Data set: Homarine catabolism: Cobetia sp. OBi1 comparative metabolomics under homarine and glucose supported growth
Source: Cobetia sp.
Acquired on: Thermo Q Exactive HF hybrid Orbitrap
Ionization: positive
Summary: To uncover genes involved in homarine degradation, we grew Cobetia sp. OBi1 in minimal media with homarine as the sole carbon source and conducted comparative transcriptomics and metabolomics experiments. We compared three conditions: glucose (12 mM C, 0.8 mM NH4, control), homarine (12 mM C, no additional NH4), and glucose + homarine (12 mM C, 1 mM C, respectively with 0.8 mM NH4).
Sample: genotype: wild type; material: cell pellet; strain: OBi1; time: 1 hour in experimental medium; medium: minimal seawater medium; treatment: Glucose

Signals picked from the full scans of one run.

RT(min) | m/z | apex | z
10.46 | 177.087 | 3.8e4 | -
10.46 | 141.074 | 3.3e4 | -
10.46 | 281.030 | 3.1e4 | -
10.46 | 261.121 | 2.7e4 | -
10.46 | 156.991 | 2.6e4 | -
10.46 | 184.046 | 2.5e4 | -
10.46 | 89.035 | 2.3e4 | -
10.46 | 219.027 | 2.3e4 | -
10.46 | 385.004 | 2.2e4 | -
10.46 | 307.027 | 2.0e4 | -
10.46 | 257.004 | 1.5e4 | -
10.46 | 101.060 | 1.3e4 | -
10.46 | 169.002 | 1.2e4 | -
10.46 | 158.986 | 1.1e4 | -
10.46 | 217.107 | 1.1e4 | -
10.46 | 354.940 | 8.1e3 | -
10.48 | 261.059 | 7.9e4 | -
10.48 | 241.030 | 7.8e4 | -
10.48 | 306.166 | 2.8e4 | -
10.48 | 112.087 | 2.5e4 | -
10.48 | 100.087 | 2.3e4 | -
10.48 | 164.092 | 1.2e4 | -
10.48 | 670.255 | 9.2e3 | -
10.49 | 313.051 | 7.6e4 | -
10.49 | 60.058 | 5.6e4 | -
10.49 | 284.197 | 3.3e4 | -
10.49 | 329.025 | 2.0e4 | -
10.49 | 151.012 | 2.0e4 | -
10.49 | 323.022 | 1.9e4 | -
10.49 | 399.111 | 1.9e4 | -
10.49 | 82.053 | 1.8e4 | -
10.49 | 105.068 | 1.5e4 | -
10.49 | 273.254 | 1.3e4 | -
10.49 | 302.072 | 1.1e4 | -
10.49 | 244.191 | 9.6e3 | -
10.49 | 288.254 | 9.0e3 | -
10.49 | 136.971 | 8.8e3 | -
10.49 | 473.266 | 8.5e3 | -
10.51 | 509.111 | 3.3e4 | -
10.51 | 400.999 | 1.8e4 | -
10.51 | 132.077 | 1.8e4 | -
10.51 | 288.069 | 1.6e4 | -
10.51 | 262.112 | 1.6e4 | -
10.51 | 318.067 | 1.4e4 | -
10.51 | 117.103 | 1.4e4 | -
10.51 | 191.111 | 1.3e4 | -
10.51 | 530.958 | 1.1e4 | -
10.51 | 107.071 | 1.1e4 | -
10.51 | 161.129 | 1.1e4 | -
10.51 | 138.969 | 9.5e3 | -
10.51 | 315.301 | 8.8e3 | -
10.51 | 155.118 | 8.3e3 | -
10.53 | 581.132 | 6.8e4 | -
10.53 | 144.077 | 5.7e4 | -
10.53 | 487.130 | 2.9e4 | -
10.53 | 94.042 | 2.4e4 | -
10.53 | 448.025 | 2.4e4 | -
10.53 | 178.071 | 2.2e4 | -
10.53 | 129.103 | 2.0e4 | -
10.53 | 181.998 | 1.9e4 | -
10.53 | 396.044 | 1.9e4 | -
10.53 | 541.050 | 1.5e4 | -
10.53 | 114.067 | 1.4e4 | -
10.53 | 452.981 | 1.3e4 | -
10.53 | 248.077 | 1.1e4 | -
10.53 | 284.080 | 1.1e4 | -
10.53 | 243.098 | 1.0e4 | -
10.53 | 119.084 | 1.0e4 | -
10.53 | 67.042 | 9.1e3 | -
10.53 | 172.097 | 8.8e3 | -
10.53 | 61.062 | 8.5e3 | -
10.55 | 176.140 | 2.5e4 | -
10.55 | 159.149 | 2.1e4 | -
10.55 | 339.140 | 2.0e4 | -
10.55 | 89.072 | 1.9e4 | -
10.55 | 429.017 | 1.9e4 | -
10.55 | 146.093 | 1.6e4 | -
10.55 | 388.146 | 1.3e4 | -
10.55 | 183.993 | 9.8e3 | -
10.55 | 384.979 | 8.3e3 | -
10.56 | 369.047 | 8.1e4 | 1
10.56 | 637.127 | 3.1e4 | -
10.56 | 63.064 | 2.4e4 | -
10.56 | 575.121 | 2.0e4 | -
10.56 | 132.965 | 1.8e4 | -
10.56 | 247.130 | 1.4e4 | -
10.56 | 331.143 | 1.3e4 | -
10.56 | 185.042 | 1.3e4 | -
10.56 | 173.129 | 1.2e4 | -
10.58 | 60.058 | 7.8e4 | -
10.58 | 495.114 | 5.0e4 | -
10.58 | 106.053 | 3.4e4 | -
10.58 | 113.079 | 8.5e3 | -
10.59 | 178.123 | 3.9e4 | -
10.59 | 66.035 | 1.7e4 | -
10.59 | 256.166 | 9.7e3 | -
10.61 | 330.140 | 8.2e4 | -
10.61 | 490.158 | 2.5e4 | -
10.61 | 75.094 | 1.6e4 | -
10.61 | 494.117 | 1.1e4 | -
10.62 | 107.034 | 7.6e4 | -
10.62 | 399.162 | 6.9e4 | -
10.62 | 132.066 | 6.0e4 | -
10.62 | 257.153 | 2.4e4 | -
10.62 | 115.039 | 2.1e4 | -
10.62 | 158.154 | 2.1e4 | -
10.62 | 126.067 | 1.6e4 | -
10.62 | 186.077 | 1.4e4 | -
10.64 | 99.045 | 8.1e4 | -
10.64 | 114.055 | 4.9e4 | -
10.64 | 148.061 | 4.0e4 | -
10.64 | 332.083 | 3.2e4 | -
10.64 | 138.055 | 2.7e4 | -
10.64 | 562.179 | 2.4e4 | -
10.64 | 556.198 | 2.0e4 | -
10.64 | 270.149 | 1.8e4 | -
10.66 | 69.034 | 5.6e4 | -
10.66 | 81.034 | 5.6e4 | -
10.66 | 124.061 | 2.2e4 | -
10.67 | 287.376 | 1.9e4 | -
10.67 | 222.098 | 1.6e4 | -
10.69 | 555.197 | 5.2e4 | -
10.69 | 126.055 | 4.3e4 | -
10.69 | 71.050 | 3.3e4 | -
10.69 | 316.150 | 3.0e4 | -
10.69 | 284.860 | 2.6e4 | -
10.69 | 157.170 | 2.2e4 | -
10.70 | 232.120 | 4.6e4 | -
10.70 | 91.053 | 4.5e4 | -
10.70 | 260.054 | 4.5e4 | -
10.70 | 168.066 | 2.9e4 | -
10.70 | 356.156 | 2.8e4 | -
10.70 | 87.045 | 2.2e4 | -
10.72 | 100.113 | 8.6e4 | -
10.72 | 119.069 | 4.6e4 | -
10.72 | 85.042 | 4.1e4 | -
10.72 | 105.045 | 3.9e4 | -
10.72 | 110.061 | 3.5e4 | -
10.72 | 101.108 | 3.1e4 | -
10.72 | 242.223 | 3.0e4 | -
10.72 | 91.055 | 2.7e4 | -
10.72 | 144.138 | 2.4e4 | -
10.72 | 118.123 | 2.3e4 | -
10.72 | 68.050 | 1.5e4 | -
10.73 | 147.541 | 8.5e4 | -
10.73 | 415.157 | 8.4e4 | -
10.73 | 146.614 | 8.3e4 | -
10.73 | 107.061 | 8.1e4 | -
10.73 | 82.066 | 6.1e4 | -
10.73 | 112.040 | 6.0e4 | -
10.73 | 129.665 | 5.9e4 | -
10.73 | 96.056 | 5.7e4 | -
10.73 | 87.056 | 4.3e4 | -
10.73 | 85.051 | 3.8e4 | -
10.73 | 98.061 | 3.5e4 | -
10.73 | 125.082 | 2.4e4 | -
10.75 | 130.436 | 4.9e4 | -
10.75 | 190.050 | 4.2e4 | -
10.75 | 158.166 | 3.8e4 | -
10.75 | 593.417 | 2.7e4 | -
10.77 | 309.130 | 6.4e4 | -
10.77 | 75.056 | 5.6e4 | -
10.77 | 95.013 | 4.1e4 | -
10.77 | 184.181 | 3.6e4 | -
10.77 | 666.132 | 2.8e4 | -
10.77 | 133.134 | 2.4e4 | -
10.77 | 66.035 | 2.4e4 | -
10.78 | 340.036 | 2.9e4 | -
10.78 | 73.040 | 2.8e4 | -
10.78 | 85.053 | 1.8e4 | -
10.80 | 312.117 | 4.6e4 | -
10.80 | 250.025 | 3.1e4 | -
10.80 | 237.912 | 3.1e4 | -
10.80 | 93.041 | 2.9e4 | -
10.80 | 133.058 | 2.5e4 | -
10.80 | 97.085 | 2.4e4 | -
10.81 | 252.145 | 8.1e4 | -
10.81 | 179.074 | 5.3e4 | -
10.81 | 397.058 | 4.6e4 | -
10.81 | 130.087 | 3.5e4 | -
10.81 | 172.074 | 3.3e4 | -
10.81 | 230.248 | 2.7e4 | -
10.83 | 358.165 | 5.7e4 | -
10.83 | 368.098 | 3.8e4 | -
10.83 | 180.044 | 3.4e4 | -
10.83 | 146.946 | 3.1e4 | -
10.83 | 130.436 | 3.0e4 | -
10.83 | 398.995 | 2.5e4 | -
10.83 | 91.042 | 2.2e4 | -
10.84 | 89.080 | 6.0e4 | -
10.84 | 502.157 | 5.4e4 | -
10.84 | 130.967 | 4.3e4 | -
10.84 | 146.910 | 3.0e4 | -
10.84 | 103.087 | 2.7e4 | -
10.84 | 109.077 | 2.0e4 | -
10.84 | 246.243 | 2.0e4 | -
10.86 | 329.025 | 2.3e4 | -
10.86 | 89.035 | 1.8e4 | -
10.87 | 177.055 | 7.6e4 | -
10.87 | 182.166 | 3.7e4 | -
10.87 | 429.016 | 2.7e4 | -
10.89 | 157.080 | 5.9e4 | -
10.89 | 103.956 | 5.2e4 | -
10.89 | 149.014 | 4.5e4 | -
10.89 | 413.988 | 4.1e4 | -
10.89 | 93.045 | 4.0e4 | -
10.89 | 89.072 | 2.3e4 | -
10.90 | 377.057 | 4.3e4 | -
10.92 | 97.040 | 5.4e4 | -
10.95 | 385.004 | 8.1e4 | -
10.96 | 281.030 | 8.5e4 | -
10.96 | 375.038 | 6.4e4 | -
10.99 | 431.034 | 7.5e4 | -
11.01 | 136.087 | 7.5e4 | -
11.01 | 349.074 | 6.8e4 | -
11.02 | 264.024 | 8.5e4 | -
11.05 | 123.844 | 5.2e4 | -
11.08 | 82.029 | 4.0e4 | -
11.10 | 90.092 | 7.4e4 | -
11.15 | 138.092 | 7.4e4 | -
11.15 | 87.056 | 4.1e4 | -
11.15 | 228.027 | 3.9e4 | -
11.18 | 91.030 | 4.7e4 | -
11.18 | 377.056 | 4.6e4 | -
11.21 | 225.208 | 4.4e4 | -
11.21 | 147.984 | 4.4e4 | -
11.21 | 316.023 | 4.4e4 | -
11.21 | 341.104 | 4.1e4 | -
11.21 | 140.057 | 3.9e4 | -
11.21 | 149.014 | 3.8e4 | -
11.22 | 260.027 | 8.5e4 | -
11.22 | 294.041 | 8.4e4 | -
11.22 | 239.139 | 7.7e4 | -
11.22 | 254.020 | 6.5e4 | -
11.22 | 339.078 | 4.9e4 | -
11.22 | 337.125 | 4.6e4 | -
11.24 | 98.985 | 6.2e4 | -
11.24 | 475.084 | 2.8e4 | -
11.25 | 336.009 | 3.7e4 | -
11.25 | 93.045 | 3.2e4 | -
11.25 | 407.081 | 2.2e4 | -
11.27 | 94.046 | 4.6e4 | -
11.27 | 140.011 | 4.4e4 | -
11.27 | 429.016 | 3.6e4 | -
11.28 | 359.149 | 6.4e4 | -
11.28 | 296.117 | 5.8e4 | -
11.28 | 252.083 | 4.9e4 | -
11.30 | 398.041 | 8.4e4 | -
11.30 | 151.068 | 7.1e4 | -
11.30 | 223.097 | 6.1e4 | -
11.30 | 157.080 | 5.7e4 | -
11.30 | 333.061 | 3.1e4 | -
11.31 | 147.928 | 7.3e4 | -
11.33 | 147.892 | 6.2e4 | -
11.33 | 103.052 | 3.1e4 | -
11.34 | 317.084 | 8.6e4 | -
11.34 | 148.193 | 7.7e4 | -
11.34 | 308.092 | 7.2e4 | -
11.34 | 88.051 | 4.9e4 | -
11.34 | 325.998 | 4.9e4 | -
11.34 | 148.227 | 4.8e4 | -
11.34 | 172.074 | 4.1e4 | -
11.34 | 201.087 | 3.2e4 | -
11.34 | 464.137 | 3.0e4 | -
11.38 | 103.956 | 5.2e4 | -
11.38 | 594.400 | 5.0e4 | -
11.38 | 129.665 | 4.1e4 | -
11.38 | 106.053 | 3.9e4 | -
11.38 | 147.056 | 3.9e4 | -
11.39 | 304.016 | 5.7e4 | -
11.39 | 251.009 | 4.6e4 | -
11.39 | 112.040 | 2.9e4 | -
11.39 | 100.087 | 2.5e4 | -
11.41 | 96.056 | 7.5e4 | -
11.41 | 220.101 | 5.7e4 | -
11.41 | 85.051 | 5.5e4 | -
11.41 | 69.046 | 5.0e4 | -
11.41 | 290.269 | 4.6e4 | -
11.41 | 230.248 | 3.5e4 | -
11.41 | 125.082 | 3.2e4 | -
11.41 | 79.042 | 2.7e4 | -
11.42 | 94.066 | 7.2e4 | -
11.42 | 103.087 | 4.2e4 | -
11.42 | 105.045 | 3.8e4 | -
11.42 | 117.066 | 3.1e4 | -
11.42 | 131.082 | 2.6e4 | -
11.44 | 112.087 | 5.2e4 | -
11.44 | 138.066 | 3.9e4 | -
11.44 | 127.050 | 3.8e4 | -
11.44 | 140.082 | 3.1e4 | -
11.44 | 339.066 | 2.9e4 | -
11.44 | 321.039 | 2.8e4 | -
11.44 | 126.066 | 2.7e4 | -
11.44 | 98.080 | 2.6e4 | -
11.44 | 322.031 | 2.3e4 | -
11.44 | 545.095 | 2.1e4 | -
11.44 | 108.081 | 1.8e4 | -
11.46 | 122.097 | 6.1e4 | -
11.46 | 148.194 | 4.5e4 | -
11.46 | 212.075 | 3.7e4 | -
11.46 | 227.052 | 3.5e4 | -
11.46 | 331.045 | 2.6e4 | -
11.46 | 86.097 | 2.5e4 | -
11.46 | 81.053 | 2.1e4 | -
11.47 | 89.080 | 5.3e4 | -
11.47 | 68.050 | 4.0e4 | -
11.47 | 120.056 | 3.2e4 | -
11.47 | 91.055 | 2.2e4 | -
11.49 | 339.078 | 4.6e4 | -
11.49 | 105.068 | 3.6e4 | -
11.49 | 443.100 | 2.3e4 | -
11.49 | 123.092 | 2.2e4 | -
11.50 | 131.118 | 7.5e4 | -
11.50 | 127.073 | 6.6e4 | -
11.50 | 317.096 | 6.6e4 | -
11.50 | 249.109 | 5.3e4 | -
11.50 | 237.912 | 2.8e4 | -
11.50 | 133.134 | 2.3e4 | -
11.50 | 140.057 | 2.2e4 | -
11.50 | 397.974 | 1.9e4 | -
11.52 | 143.101 | 3.2e4 | -
11.52 | 339.265 | 1.7e4 | -
11.53 | 88.113 | 7.5e4 | -
11.53 | 501.214 | 6.4e4 | -
11.53 | 84.058 | 6.1e4 | -
11.53 | 455.124 | 3.9e4 | -
11.53 | 337.154 | 3.5e4 | -
11.53 | 125.108 | 2.8e4 | -
11.53 | 101.108 | 2.6e4 | -
11.53 | 118.123 | 2.2e4 | -
11.53 | 72.045 | 1.9e4 | -
11.53 | 241.155 | 1.8e4 | -
11.53 | 189.020 | 1.6e4 | -
11.55 | 379.151 | 5.9e4 | -
11.55 | 132.077 | 5.0e4 | -
11.55 | 133.059 | 4.9e4 | -
11.55 | 731.304 | 4.8e4 | -
11.55 | 580.195 | 2.9e4 | -
11.55 | 400.222 | 2.5e4 | -
11.55 | 374.195 | 2.3e4 | -
11.55 | 573.256 | 2.2e4 | -
11.55 | 101.060 | 2.2e4 | -
11.55 | 674.193 | 2.0e4 | -
11.55 | 250.052 | 1.9e4 | -
11.55 | 66.035 | 1.9e4 | -
11.55 | 136.022 | 1.8e4 | -
11.55 | 93.041 | 1.8e4 | -
11.56 | 102.046 | 5.3e4 | -
11.56 | 588.235 | 4.6e4 | -
11.56 | 546.182 | 4.5e4 | -
11.56 | 354.052 | 3.8e4 | -
11.56 | 126.055 | 3.7e4 | -
11.56 | 285.120 | 2.2e4 | -
11.56 | 361.060 | 2.1e4 | -
11.56 | 249.055 | 1.8e4 | -
11.56 | 652.209 | 1.7e4 | -
11.56 | 71.050 | 1.4e4 | -
11.56 | 114.067 | 1.3e4 | -
11.56 | 329.194 | 9.6e3 | -
11.58 | 167.155 | 2.2e4 | -
11.58 | 511.121 | 2.1e4 | -
11.58 | 458.228 | 1.8e4 | -
11.58 | 240.143 | 9.6e3 | -
11.58 | 216.095 | 9.0e3 | -
11.59 | 384.207 | 3.3e4 | -
11.59 | 323.146 | 3.0e4 | -
11.59 | 420.024 | 1.4e4 | -
11.59 | 115.051 | 1.4e4 | -
11.59 | 275.278 | 1.2e4 | -
11.59 | 124.041 | 1.1e4 | -
11.59 | 618.203 | 1.0e4 | -
11.59 | 730.299 | 9.9e3 | -
11.59 | 307.150 | 9.2e3 | -
11.61 | 258.038 | 8.1e4 | -
11.61 | 596.221 | 6.2e4 | -
11.61 | 278.135 | 3.6e4 | -
11.61 | 461.139 | 2.8e4 | -
11.61 | 212.960 | 2.7e4 | -
11.61 | 281.135 | 1.7e4 | -
11.61 | 264.046 | 1.4e4 | -
11.61 | 559.097 | 1.4e4 | -
11.63 | 98.061 | 4.6e4 | -
11.63 | 384.116 | 2.7e4 | -
11.63 | 297.050 | 1.7e4 | -
11.63 | 519.290 | 1.3e4 | -
11.64 | 429.017 | 3.3e4 | -
11.64 | 157.061 | 2.9e4 | -
11.64 | 281.099 | 1.4e4 | -
11.64 | 396.396 | 1.4e4 | -
11.64 | 197.041 | 9.4e3 | -
11.66 | 487.199 | 2.2e4 | -
11.66 | 135.042 | 1.7e4 | -
11.66 | 305.146 | 1.6e4 | -
11.66 | 338.057 | 1.4e4 | -
11.66 | 290.937 | 1.4e4 | -
11.66 | 228.028 | 1.3e4 | -
11.66 | 141.047 | 8.7e3 | -
11.68 | 116.035 | 4.8e4 | -
11.68 | 532.166 | 4.4e4 | -
11.68 | 156.027 | 3.4e4 | -
